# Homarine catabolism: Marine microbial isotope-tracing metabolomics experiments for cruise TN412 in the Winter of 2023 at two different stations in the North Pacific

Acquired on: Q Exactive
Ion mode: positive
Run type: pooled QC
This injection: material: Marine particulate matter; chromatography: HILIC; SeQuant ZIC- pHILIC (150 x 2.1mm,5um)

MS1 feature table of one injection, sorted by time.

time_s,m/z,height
2,141.091,1.1e5
2,103.076,1.1e5
2,133.101,7.8e4
2,117.055,5.6e4
2,157.159,4.8e4
2,129.055,4.7e4
2,125.133,4.6e4
2,171.175,4.1e4
2,165.091,4.0e4
3,121.102,2.4e5
3,85.029,2.3e5
3,135.117,2.0e5
3,135.081,1.9e5
3,123.044,1.8e5
3,137.133,1.8e5
3,127.076,1.7e5
3,121.029,1.7e5
3,127.112,1.7e5
3,297.083,1.7e5
3,153.055,1.7e5
3,105.070,1.6e5
3,123.117,1.6e5
3,257.248,1.5e5
3,151.112,1.5e5
3,79.055,1.5e5
3,119.086,1.5e5
3,73.029,1.5e5
3,117.091,1.4e5
3,111.045,1.3e5
3,145.123,1.2e5
3,97.102,1.2e5
3,111.117,1.1e5
3,81.034,1.1e5
3,115.112,1.1e5
3,137.060,1.0e5
3,67.055,9.3e4
3,139.039,9.1e4
3,171.138,7.9e4
3,125.060,7.7e4
3,123.081,7.5e4
